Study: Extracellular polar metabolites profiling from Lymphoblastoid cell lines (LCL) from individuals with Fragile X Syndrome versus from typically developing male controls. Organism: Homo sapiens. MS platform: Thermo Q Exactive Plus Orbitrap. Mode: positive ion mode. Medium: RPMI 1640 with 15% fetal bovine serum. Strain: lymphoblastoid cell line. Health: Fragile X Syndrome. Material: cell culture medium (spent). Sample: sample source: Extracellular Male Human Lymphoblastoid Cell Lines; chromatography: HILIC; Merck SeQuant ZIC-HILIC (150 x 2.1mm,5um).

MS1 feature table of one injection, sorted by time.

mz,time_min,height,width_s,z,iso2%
190.050,11.52,2.5e4,26,-,-
186.196,11.52,2.5e4,10,-,-
191.139,11.54,3.4e5,15,-,-
287.156,11.54,3.0e5,17,1,16
407.114,11.54,1.6e5,19,-,-
385.133,11.54,1.4e5,17,1,-
230.043,11.54,1.1e5,22,-,-
186.053,11.54,1.0e5,22,-,-
463.209,11.54,9.4e4,15,-,-
322.103,11.54,6.2e4,16,-,-
198.090,11.54,5.1e4,25,-,-
441.065,11.54,4.8e4,20,-,-
98.080,11.54,3.9e4,16,-,-
159.076,11.54,3.2e4,22,-,-
131.081,11.54,2.9e4,22,-,-
140.070,11.54,2.6e4,12,-,-
385.144,11.54,2.5e4,9,-,-
200.012,11.54,1.9e4,9,-,-
658.237,11.57,1.3e5,32,-,-
98.060,11.57,1.3e5,29,-,-
117.068,11.57,1.2e5,15,-,-
441.227,11.57,8.2e4,12,-,-
429.096,11.57,7.4e4,22,-,-
310.139,11.57,3.8e4,22,-,-
130.032,11.57,3.8e4,76,-,-
311.135,11.57,3.7e4,17,-,-
177.007,11.57,3.3e4,26,-,-
133.147,11.57,3.2e4,10,-,-
451.090,11.57,3.2e4,13,-,-
175.065,11.57,3.1e4,13,-,-
309.973,11.57,3.1e4,29,-,-
160.060,11.57,2.7e4,15,-,-
365.206,11.57,2.4e4,10,-,-
502.315,11.57,2.3e4,34,-,-
195.059,11.59,2.1e5,35,-,-
134.094,11.59,1.8e5,17,-,-
366.139,11.59,1.8e5,38,-,-
133.093,11.59,1.4e5,7,-,-
343.088,11.59,1.1e5,17,-,-
116.084,11.59,9.2e4,12,-,-
